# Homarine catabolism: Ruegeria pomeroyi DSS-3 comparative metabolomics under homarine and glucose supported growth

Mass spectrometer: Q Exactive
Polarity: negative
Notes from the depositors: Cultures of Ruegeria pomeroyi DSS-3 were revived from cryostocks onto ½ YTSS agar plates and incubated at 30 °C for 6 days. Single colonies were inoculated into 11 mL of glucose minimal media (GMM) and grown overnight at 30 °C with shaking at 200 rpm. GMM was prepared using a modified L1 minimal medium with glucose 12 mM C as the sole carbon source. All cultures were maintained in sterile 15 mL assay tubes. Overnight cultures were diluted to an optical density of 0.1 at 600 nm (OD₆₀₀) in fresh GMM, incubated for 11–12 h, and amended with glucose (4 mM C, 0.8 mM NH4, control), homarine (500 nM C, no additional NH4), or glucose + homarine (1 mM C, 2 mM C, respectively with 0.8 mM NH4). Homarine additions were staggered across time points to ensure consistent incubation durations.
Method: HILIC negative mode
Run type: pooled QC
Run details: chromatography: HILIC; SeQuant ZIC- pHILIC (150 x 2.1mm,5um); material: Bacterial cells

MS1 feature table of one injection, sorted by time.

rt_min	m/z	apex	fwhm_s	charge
22.15	158.9078	4.7e4	17	-
22.15	255.1000	4.3e4	36	-
22.17	194.9392	4.4e4	38	-
22.17	126.0186	4.1e4	32	-
22.17	61.0090	3.7e4	7	-
22.19	123.0382	3.9e4	9	-
22.20	171.1382	5.6e4	142	-
22.20	217.0726	3.9e4	6	-
22.20	152.0344	3.8e4	8	-
22.20	207.0881	3.5e4	11	-
22.22	61.0174	1.2e5	9	-
22.22	79.0289	4.0e4	7	-
22.22	102.0185	4.0e4	10	-
22.23	174.9538	3.9e4	24	-
22.25	61.0264	5.9e4	9	-
22.28	101.0232	1.2e5	158	-
22.28	118.0079	4.3e4	11	-
22.28	228.0696	3.9e4	28	-
22.30	75.0075	3.3e5	94	-
22.30	97.0031	6.0e4	51	-
22.30	95.0602	5.1e4	22	-
22.30	94.0398	4.9e4	34	-
22.31	220.9358	4.7e4	29	-
22.33	116.9583	3.8e4	12	-
22.35	256.8902	4.2e4	11	-
22.35	190.0617	3.9e4	8	-
22.36	61.0165	1.1e5	8	-
22.36	159.0303	4.1e4	11	-
22.36	122.0713	4.0e4	16	-
22.36	243.0997	3.6e4	16	-
22.38	108.0443	3.8e4	19	-
22.39	135.0383	5.3e4	13	-
22.39	115.0501	4.8e4	41	-
22.39	217.0725	3.9e4	8	-
22.39	143.0353	3.8e4	10	-
22.41	131.0353	3.8e5	25	-
22.41	169.0510	5.6e4	11	-
22.41	200.0572	5.0e4	42	-
22.41	158.0714	4.8e4	32	-
22.41	152.0344	3.6e4	9	-
22.47	207.0882	5.0e4	10	-
22.47	147.0191	4.6e4	17	-
22.52	82.9597	4.1e4	9	-
22.54	71.0126	4.2e4	5	-
22.54	123.9818	3.8e4	25	-
22.54	115.0056	3.7e4	8	-
22.55	61.0184	7.3e4	10	-
22.58	97.0031	5.4e4	5	-
22.58	116.9584	3.8e4	8	-
22.60	214.0800	9.4e4	45	-
22.60	176.0570	5.3e4	17	-
22.60	83.0319	3.7e4	19	-
22.62	122.9664	8.9e4	47	-
22.62	61.0260	5.4e4	35	-
22.63	162.9592	1.1e5	133	-
22.63	188.9387	6.2e4	33	-
22.65	95.0238	3.6e5	39	-
22.65	225.0891	4.4e4	6	-
22.66	156.0558	4.9e4	46	-
22.66	283.6372	3.6e4	38	-
22.68	103.0388	4.6e4	41	-
22.70	94.9918	3.9e5	23	-
22.70	192.0771	5.6e4	17	-
22.70	118.9409	5.4e4	77	-
22.70	155.0353	4.1e4	10	-
22.71	154.9464	1.3e5	123	-
22.73	116.9584	3.8e4	14	-
22.75	172.9571	3.8e5	160	-
22.76	61.0164	2.2e5	4	-
22.76	96.9836	4.3e4	46	-
22.78	125.0709	3.8e4	18	-
22.78	128.0090	3.6e4	9	-
22.78	96.0442	3.6e4	13	-
22.79	196.0622	5.0e4	19	-
22.79	154.9588	4.4e4	13	-
22.79	225.0890	4.3e4	12	-
22.79	207.0517	3.7e4	6	-
22.82	123.0188	1.3e5	39	-
22.82	255.0999	5.4e4	15	-
22.82	107.0368	4.6e4	29	-
22.84	61.0367	4.9e4	5	-
22.84	124.0141	4.4e4	16	-
22.86	118.0399	4.0e5	12	1
22.86	61.0165	1.8e5	9	-
22.86	122.0712	3.9e4	20	-
22.86	108.0321	3.6e4	11	-
22.87	200.0935	6.9e4	27	-
22.89	226.8156	4.8e4	6	-
22.91	262.9074	7.3e4	35	-
22.91	61.0266	5.3e4	13	-
22.91	158.9078	4.2e4	9	-
22.92	214.9332	4.7e4	19	-
22.92	136.0143	3.8e4	15	-
22.95	75.0075	3.8e5	30	-
22.95	121.0589	3.8e4	15	-
22.97	152.0343	4.8e4	12	-
22.99	142.0611	4.9e4	9	-
22.99	132.9832	4.4e4	8	-
22.99	241.0840	4.1e4	22	-
23.00	68.0241	4.0e4	7	-
23.00	126.0661	3.8e4	18	-
23.02	96.9836	5.3e4	10	-
23.02	139.0615	4.7e4	29	-
23.02	206.0679	4.2e4	13	-
23.03	186.0666	3.8e4	8	-
23.03	176.0650	3.6e4	9	-
23.05	61.0171	1.1e5	12	-
23.05	153.0408	4.3e4	9	-
23.06	185.0462	5.8e4	27	-
23.06	228.0696	5.0e4	38	-
23.08	99.0187	3.8e5	19	-
23.10	151.0697	5.1e4	16	-
23.11	149.0822	4.9e4	6	-
23.13	76.9901	6.1e4	48	-
23.13	148.0618	4.8e4	16	-
23.16	61.0164	1.7e5	17	-
23.16	196.9350	5.7e4	16	-
23.17	226.0730	5.4e4	34	-
23.17	158.0714	5.2e4	38	-
23.17	123.9849	4.1e4	24	-
23.19	180.9573	1.3e5	31	-
23.19	169.0510	5.4e4	23	-
23.19	248.0789	5.1e4	9	-
23.19	125.0458	4.0e4	10	-
23.21	222.9145	1.4e5	98	-
23.21	185.0825	8.3e4	42	-
23.21	254.9191	5.1e4	37	-
23.21	214.9331	4.4e4	13	-
23.22	156.9422	2.4e5	124	-
23.22	88.9868	4.2e4	22	-
23.24	140.9645	1.2e5	48	-
23.24	118.0079	6.3e4	59	-
23.24	61.0261	5.4e4	22	-
23.24	178.0727	5.4e4	25	-
23.24	151.0251	4.9e4	7	-
23.24	195.0881	4.1e4	8	-
23.25	148.9609	1.2e5	37	-
23.25	250.9476	8.8e4	27	-
23.25	78.9578	7.6e4	23	-
23.27	74.9926	3.4e5	137	-
23.27	61.0016	2.1e5	5	-
23.27	259.0949	5.4e4	19	-
23.28	188.9537	9.4e4	24	-
23.28	210.0780	7.6e4	57	-
23.28	83.0001	4.5e4	9	-
23.28	169.0245	4.1e4	8	-
23.30	141.0295	2.3e5	17	-
23.30	61.0167	1.6e5	10	-
23.31	114.0185	3.5e5	27	-
23.31	100.0028	2.1e5	17	-
23.31	144.9745	5.0e4	11	-
23.33	255.1000	6.4e4	27	-
23.33	84.0443	6.1e4	15	-
23.33	139.0615	6.0e4	17	-
23.33	145.0399	3.7e4	5	-
23.35	188.0459	5.7e4	7	-
23.36	116.0340	1.5e5	7	-
23.36	110.0368	6.4e4	16	-
23.36	218.1040	5.2e4	9	-
23.36	119.0478	4.4e4	9	-
23.36	148.0143	4.4e4	18	-
23.38	116.9273	1.3e5	22	-
23.38	151.0696	7.0e4	9	-
23.38	103.0388	6.0e4	9	-
23.38	160.9091	5.4e4	14	-
23.38	116.9583	5.0e4	9	-
23.38	163.0252	4.0e4	7	-
23.40	214.0812	1.3e5	12	-
23.40	280.9053	6.0e4	58	-
23.41	61.9981	9.2e4	14	-
23.43	164.9385	6.1e4	35	-
23.43	226.8130	6.0e4	34	-
23.43	196.9352	4.5e4	8	-
23.44	225.0889	6.3e4	11	-
23.44	61.0045	6.3e4	9	-
23.44	131.0444	4.4e4	8	-
23.46	147.0666	3.9e5	37	-
23.46	112.0392	2.9e5	22	-
23.46	123.0300	1.9e5	5	-
23.46	116.0341	1.8e5	9	-
23.46	96.9836	7.3e4	8	-
23.46	164.0569	6.0e4	29	-
23.46	293.1759	5.4e4	18	-
23.46	258.0996	5.2e4	12	-
23.48	174.0777	8.8e4	53	-
23.48	84.0206	6.3e4	17	-
23.48	231.0885	5.9e4	11	-
23.48	128.0091	4.8e4	9	-
23.49	123.9397	5.3e4	30	-
23.49	80.0123	5.0e4	13	-
23.54	110.0236	3.2e5	22	-
23.54	184.0621	1.5e5	5	-
23.54	119.0603	1.1e5	59	-
23.54	61.0130	9.7e4	6	-
23.54	228.0695	7.1e4	14	-
23.54	183.0669	7.1e4	48	-
23.54	196.0622	6.9e4	44	-
23.54	134.0237	5.7e4	10	-
23.55	96.9684	2.5e5	105	-
23.55	100.9844	2.1e5	204	-
23.55	146.0714	2.1e5	60	-
23.55	173.0824	1.6e5	74	-
23.55	198.0779	1.4e5	27	-
23.55	191.0932	1.4e5	64	-
23.55	61.9980	1.0e5	8	-
23.55	184.0720	8.3e4	13	-
23.55	125.0457	7.0e4	6	-
23.55	210.0517	6.0e4	9	-
23.55	175.0252	5.7e4	9	-
23.55	234.0993	5.4e4	22	-
23.57	115.0137	2.3e5	30	-
23.57	154.9588	7.7e4	54	-
23.57	226.8118	7.3e4	11	-
23.57	145.0398	6.6e4	9	-
23.57	167.0647	6.3e4	11	-
23.57	77.0132	5.6e4	11	-
23.58	140.0342	8.9e4	17	-
23.58	262.9074	5.3e4	7	-
23.60	151.0697	9.4e4	20	-
23.60	256.8904	7.4e4	56	-
23.60	132.0292	6.9e4	18	-
23.60	216.0522	5.3e4	13	-
23.60	123.9874	5.3e4	11	-
23.62	61.0006	3.7e5	50	-
23.62	96.9762	2.0e5	88	-
23.62	94.0395	1.2e5	4	-
23.62	61.0089	1.1e5	20	-
23.62	157.0112	8.8e4	57	-
23.62	230.1043	7.8e4	22	-
23.62	174.0300	7.2e4	20	-
23.62	204.0772	5.5e4	14	-
23.63	112.0028	2.0e5	16	-
23.63	158.9078	7.7e4	20	-
23.63	201.0410	6.4e4	11	-
23.63	109.0224	6.2e4	18	-
23.63	185.0562	5.6e4	9	-
23.63	192.0522	5.0e4	7	-
23.65	98.0347	3.6e5	23	-
23.65	137.0457	2.4e5	23	-
23.65	123.0299	1.3e5	6	-
23.65	96.0442	8.0e4	13	-
23.65	149.0823	7.8e4	8	-
23.65	193.0361	6.9e4	20	-
23.65	259.0950	6.6e4	8	-
23.66	162.0776	1.4e5	53	-
23.66	256.0839	7.0e4	10	-
23.68	406.9023	8.1e4	49	-
23.68	229.0842	7.6e4	10	-
23.68	226.0730	7.2e4	32	-
23.68	141.0488	6.8e4	7	-
23.68	241.0840	5.6e4	5	-
23.71	146.0543	9.8e4	75	-
23.73	106.0159	8.9e4	30	-
23.73	78.9578	8.9e4	21	-
23.73	84.0442	8.3e4	27	-
23.73	145.0244	6.2e4	8	-
23.74	93.0333	2.6e5	49	-
23.74	61.1154	2.4e5	8	-
23.74	61.0359	1.5e5	10	-
23.74	125.0708	8.2e4	31	-
23.74	250.0944	8.0e4	7	-
23.74	131.0449	5.6e4	9	-
23.76	328.9252	1.1e5	48	-
23.76	180.9574	1.1e5	10	-
23.76	226.8142	8.5e4	14	-
23.76	88.9868	7.5e4	5	-
23.76	119.0433	6.2e4	10	-
23.77	171.0668	3.6e5	100	-
23.77	104.0343	6.2e4	21	-
23.77	196.0356	5.7e4	7	-
23.79	250.9476	7.0e4	10	-
23.79	211.0829	6.4e4	9	-
23.81	124.0140	1.9e5	9	-
23.81	97.0112	7.4e4	12	-
23.81	82.0479	6.1e4	27	-
23.82	120.9712	1.4e5	64	-
23.82	80.0127	9.2e4	8	-
23.82	81.0082	7.8e4	8	-
23.82	124.9982	7.5e4	9	-
23.82	184.0358	6.9e4	6	-
23.82	181.0610	6.3e4	5	-
23.84	183.0516	7.3e4	12	-
23.85	112.9980	2.3e5	41	-
23.85	78.9578	7.2e4	11	-
23.85	260.0787	6.8e4	9	-
23.87	137.0457	3.3e5	19	-
23.87	108.0385	1.4e5	79	-
23.89	177.0774	3.9e5	93	-
23.89	204.0885	1.3e5	37	-
23.89	108.0079	8.2e4	10	-
23.89	79.0164	6.1e4	7	-
23.90	178.0726	9.9e4	78	-
23.90	210.0880	4.9e4	5	-
23.92	204.0770	7.2e4	6	-
23.93	103.0289	7.9e4	10	-
23.93	175.0254	5.8e4	12	-
23.95	102.0184	4.1e5	26	-
23.95	201.0776	2.3e5	71	-
23.95	246.0995	1.3e5	52	-
23.95	106.0160	1.2e5	7	-
23.95	95.0602	1.2e5	49	-
23.95	80.0127	1.1e5	8	-
23.95	155.0353	9.8e4	6	-
23.95	169.0511	9.5e4	13	-
23.95	156.0558	8.8e4	22	-
23.95	121.0589	6.0e4	8	-
23.97	117.0446	1.4e5	43	-
23.97	143.0353	1.2e5	28	-
23.97	250.0945	1.0e5	11	-
23.97	179.0647	8.9e4	14	-
23.97	260.0791	8.4e4	8	-
23.97	171.1382	7.3e4	9	-
23.97	146.0457	6.3e4	16	-
23.98	188.0571	2.0e5	76	-
23.98	121.0284	1.5e5	13	-
23.98	199.0619	1.4e5	85	-
23.98	193.0361	1.1e5	40	-
23.98	151.0332	8.4e4	36	-
23.98	123.9883	6.9e4	11	-
23.98	85.9983	5.4e4	12	-
24.00	124.0140	2.6e5	11	-
24.00	92.0129	1.9e5	21	-
24.00	200.0572	1.4e5	73	-
24.00	93.0194	1.4e5	16	-
24.00	236.0787	1.0e5	67	-
24.00	162.9592	9.3e4	5	-
24.00	142.0499	9.2e4	21	-
24.00	229.0840	8.8e4	19	-
24.00	240.0889	5.6e4	9	-
24.00	196.0621	5.1e4	8	-
24.01	108.0555	3.0e5	70	-
24.01	207.0882	2.3e5	10	-
24.01	94.0398	2.1e5	37	-
24.01	223.0833	1.8e5	18	-
24.01	61.0166	1.7e5	10	-
24.01	220.0836	1.4e5	47	-
24.01	67.0006	1.3e5	7	-
24.01	215.0570	1.2e5	46	-
24.01	216.0523	1.1e5	19	-
24.01	145.0397	9.6e4	18	-
24.01	181.0360	9.2e4	13	-
24.01	241.0840	8.9e4	18	-
24.01	94.0115	8.6e4	14	-
24.03	172.0508	1.5e5	27	-
24.03	166.0535	9.4e4	33	-
24.04	147.0667	3.7e5	84	-
24.04	89.0133	3.3e5	65	-
24.04	168.0770	2.1e5	66	-
24.04	133.0590	1.7e5	49	-
24.04	147.0554	1.5e5	44	-
24.04	231.0885	1.4e5	12	-
24.04	126.0661	1.3e5	45	-
24.04	181.0611	1.1e5	32	-
24.04	164.0569	1.0e5	24	-
24.04	234.0994	1.0e5	51	-
24.04	229.0727	8.2e4	23	-
24.04	152.0820	7.4e4	9	-
24.06	126.0185	3.8e5	23	-
24.06	177.0411	3.6e5	74	-
24.06	135.0553	3.4e5	92	-
24.06	190.0616	3.4e5	21	-
24.06	202.0728	3.4e5	101	-
24.06	124.0141	2.9e5	9	-
24.06	96.0191	2.8e5	34	-
24.06	180.0771	2.5e5	70	-
24.06	144.0557	2.5e5	61	-
24.06	158.0351	2.4e5	67	-
24.06	190.0728	2.3e5	38	-
24.06	218.0679	2.1e5	25	-
24.06	174.0665	2.1e5	91	-
24.06	219.0883	1.7e5	25	-
24.06	172.0620	1.7e5	33	-
24.06	160.0619	1.7e5	79	-
24.06	153.0660	1.6e5	66	-
24.06	228.0887	1.5e5	61	-
24.06	197.0674	1.5e5	32	-
24.06	92.0493	1.5e5	90	-
24.06	244.0838	1.4e5	44	-
24.06	176.0821	1.2e5	28	-
24.06	233.0677	1.2e5	68	-
24.06	262.0946	1.1e5	26	-
24.06	122.0712	9.0e4	24	-
24.06	64.0054	8.8e4	12	-
24.06	267.0734	8.4e4	21	-
24.06	258.0997	7.4e4	9	-
24.06	222.0630	6.9e4	15	-
24.06	202.0616	6.8e4	20	-
24.07	151.0615	3.8e5	21	-
24.07	170.0563	3.4e5	74	-
24.07	104.0242	3.2e5	80	-
24.07	203.0569	3.1e5	74	-
24.07	221.0676	2.9e5	62	-
24.07	123.0382	2.6e5	30	-
24.07	123.0300	2.4e5	22	-
24.07	216.0886	2.1e5	67	-
24.07	151.0140	2.1e5	9	-
24.07	192.0771	2.1e5	21	-
24.07	124.0393	2.0e5	66	-
24.07	85.0282	2.0e5	22	-
24.07	144.0193	1.9e5	10	-
